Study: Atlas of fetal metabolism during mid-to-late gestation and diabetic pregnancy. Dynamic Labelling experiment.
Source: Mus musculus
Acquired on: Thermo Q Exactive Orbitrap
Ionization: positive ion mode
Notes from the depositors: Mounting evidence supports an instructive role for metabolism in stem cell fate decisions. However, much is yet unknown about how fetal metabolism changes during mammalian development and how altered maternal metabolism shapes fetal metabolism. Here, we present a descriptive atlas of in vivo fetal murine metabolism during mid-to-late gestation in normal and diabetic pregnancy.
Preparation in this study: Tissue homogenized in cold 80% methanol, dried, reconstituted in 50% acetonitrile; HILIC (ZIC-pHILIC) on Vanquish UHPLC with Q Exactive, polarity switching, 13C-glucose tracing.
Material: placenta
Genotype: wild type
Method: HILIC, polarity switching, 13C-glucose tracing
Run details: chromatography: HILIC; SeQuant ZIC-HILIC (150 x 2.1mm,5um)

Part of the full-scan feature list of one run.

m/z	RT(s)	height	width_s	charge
235.964	1231	4.7e3	345	-
334.960	1231	4.5e3	326	-
454.854	1231	4.2e3	322	-
171.100	1231	4.0e3	30	-
282.278	1231	4.0e3	43	-
152.070	1231	3.9e3	402	-
139.086	1231	3.6e3	219	-
183.138	1231	3.5e3	59	-
174.112	1231	3.4e3	29	-
377.933	1231	3.2e3	26	-
151.086	1231	2.9e3	16	-
90.092	1234	3.5e4	72	-
221.016	1234	1.0e4	362	-
250.993	1234	9.9e3	262	-
234.967	1234	6.9e3	295	-
376.899	1234	6.2e3	409	-
228.122	1234	4.8e3	530	-
216.094	1234	4.3e3	157	-
229.143	1234	3.5e3	26	-
95.040	1234	3.1e3	79	-
186.112	1234	2.9e3	33	-
213.148	1234	2.6e3	26	-
198.000	1237	6.8e4	440	-
156.986	1237	1.2e4	256	-
375.902	1237	9.9e3	501	-
554.813	1237	8.7e3	335	-
572.824	1237	6.3e3	325	-
212.117	1237	4.6e3	23	-
687.923	1237	4.5e3	209	-
394.876	1237	4.0e3	111	-
471.881	1237	3.8e3	85	-
204.122	1237	3.6e3	161	-
276.940	1240	5.7e3	332	-
186.912	1240	3.4e3	30	-
201.112	1240	3.0e3	39	-
222.963	1240	2.9e3	46	-
353.920	1244	5.9e3	236	-
158.165	1244	5.0e3	521	-
556.851	1244	4.2e3	454	-
120.081	1244	2.6e3	29	-
102.013	1247	7.6e4	29	-
234.951	1247	7.2e3	262	-
160.966	1247	3.6e3	33	-
294.055	1247	3.3e3	59	-
274.958	1247	2.9e3	29	-
101.079	1250	3.1e3	105	-
382.875	1250	2.6e3	88	-
112.076	1253	8.4e3	207	-
312.899	1253	5.8e3	403	-
185.117	1253	4.8e3	371	-
168.101	1253	3.8e3	177	-
126.055	1253	3.7e3	23	-
156.002	1257	6.2e3	223	-
146.081	1257	4.9e3	527	-
313.941	1257	4.6e3	177	-
354.917	1257	4.2e3	154	-
85.065	1257	3.8e3	42	-
194.136	1257	3.0e3	33	-
155.990	1260	2.4e4	305	-
216.953	1260	6.4e3	216	-
316.912	1260	4.7e3	183	-
102.013	1263	7.4e4	13	-
810.738	1263	5.8e3	285	-
283.174	1263	4.5e3	777	-
138.091	1263	3.3e3	108	-
329.954	1263	3.2e3	23	-
452.319	1263	3.2e3	33	-
112.076	1266	8.4e3	26	-
223.980	1266	4.8e3	342	-
126.054	1266	3.6e3	13	-
170.081	1266	3.4e3	29	-
198.996	1266	2.9e3	46	-
140.013	1266	2.9e3	33	-
174.000	1270	6.7e4	335	-
212.081	1270	1.9e4	177	-
122.003	1270	7.4e3	229	-
260.942	1273	5.4e3	246	-
222.995	1273	5.0e3	229	-
220.924	1273	3.7e3	92	-
691.791	1273	3.6e3	23	-
231.133	1273	3.4e3	91	-
137.065	1273	3.2e3	91	-
594.805	1273	3.1e3	55	-
193.094	1276	5.8e4	490	-
172.096	1276	1.0e4	541	-
423.181	1276	9.5e3	154	-
212.114	1276	8.4e3	112	-
300.922	1276	8.2e3	331	-
144.065	1280	6.5e3	459	-
155.081	1280	4.3e3	206	-
213.109	1280	3.7e3	121	-
96.064	1280	3.1e3	78	-
656.249	1283	5.2e3	141	-
234.088	1283	5.1e3	56	-
250.891	1283	3.5e3	43	-
195.138	1283	3.1e3	49	-
102.013	1286	7.3e4	53	-
102.091	1286	4.0e4	239	-
354.209	1286	4.2e3	101	-
197.117	1286	3.7e3	157	-
209.154	1286	3.4e3	26	-
181.086	1286	3.1e3	26	-
115.964	1286	3.0e3	56	-
158.096	1286	2.9e3	33	-
182.117	1286	2.5e3	23	-
124.097	1289	5.2e3	338	-
186.045	1289	5.1e3	282	-
126.054	1289	4.0e3	49	-
240.122	1289	3.3e3	39	-
200.128	1289	3.3e3	252	-
179.106	1289	3.3e3	85	-
313.932	1289	2.7e3	27	-
102.055	1292	4.2e4	196	-
445.163	1292	2.2e4	177	1
400.881	1292	8.5e3	453	-
100.039	1292	7.5e3	405	-
110.097	1292	3.1e3	52	-
219.982	1296	1.7e4	395	-
212.111	1296	1.3e4	233	-
199.980	1296	1.0e4	252	-
194.098	1296	5.8e3	372	-
140.081	1296	4.1e3	36	-
212.086	1299	4.5e4	200	-
163.029	1299	3.5e4	328	-
118.068	1299	4.2e3	85	-
476.836	1299	4.2e3	259	-
87.044	1299	3.8e3	210	-
235.074	1299	3.4e3	82	-
184.096	1299	3.1e3	59	-
83.086	1299	2.6e3	26	-
220.177	1299	2.4e3	23	-
138.963	1299	2.4e3	33	-
374.902	1302	6.4e4	487	-
145.018	1302	5.4e4	321	-
162.045	1302	1.1e4	209	-
338.894	1302	8.7e3	275	-
124.039	1302	7.5e3	931	-
450.009	1302	6.0e3	345	-
234.133	1302	5.1e3	450	-
169.097	1302	3.8e3	177	-
332.184	1302	3.4e3	164	-
410.016	1302	3.2e3	43	-
129.127	1302	3.2e3	134	-
97.008	1302	3.1e3	95	-
209.128	1302	3.1e3	128	-
194.136	1302	3.0e3	49	-
119.118	1302	2.8e3	59	-
172.110	1302	2.4e3	26	-
95.061	1306	3.9e4	20	-
180.002	1306	1.3e4	295	-
494.847	1306	1.0e4	335	-
318.938	1306	9.6e3	514	-
188.024	1306	9.4e3	216	-
215.102	1306	6.5e3	226	-
585.989	1306	5.7e3	128	-
126.066	1306	5.1e3	125	-
812.736	1306	3.2e3	26	-
445.118	1306	3.2e3	27	-
278.902	1306	3.2e3	59	-
113.096	1306	3.1e3	27	-
188.128	1306	3.0e3	56	-
370.185	1306	2.4e3	23	-
212.081	1309	2.0e4	109	-
242.157	1309	7.1e3	170	-
178.968	1309	7.1e3	256	-
175.000	1309	4.5e3	239	-
126.054	1309	4.2e3	65	-
184.073	1309	2.6e3	36	-
96.024	1312	1.8e4	272	-
143.070	1312	4.5e3	341	-
262.143	1312	3.7e3	226	-
174.112	1312	3.5e3	72	-
209.059	1312	3.1e3	30	-
170.092	1312	2.5e3	36	-
212.084	1316	5.1e4	446	-
195.982	1316	4.8e3	180	-
313.941	1316	3.3e3	20	-
177.127	1316	3.2e3	115	-
241.154	1319	4.0e4	490	-
273.959	1319	2.0e4	358	-
212.075	1319	7.3e3	92	-
124.076	1319	4.9e3	378	-
99.081	1319	3.5e3	49	-
244.945	1319	3.2e3	46	-
147.076	1319	3.1e3	30	-
421.171	1319	3.0e3	72	-
212.103	1322	4.0e4	295	-
121.019	1322	3.6e4	236	-
215.094	1322	2.7e4	348	-
174.984	1322	1.2e4	302	-
112.076	1322	8.1e3	49	-
127.075	1322	8.1e3	365	-
140.070	1322	6.6e3	249	-
234.184	1322	3.8e3	33	-
133.097	1322	3.6e3	52	-
156.042	1322	3.5e3	108	-
452.320	1322	3.4e3	33	-
251.054	1325	8.6e3	473	-
275.943	1325	7.2e3	285	-
215.163	1325	6.8e3	476	-
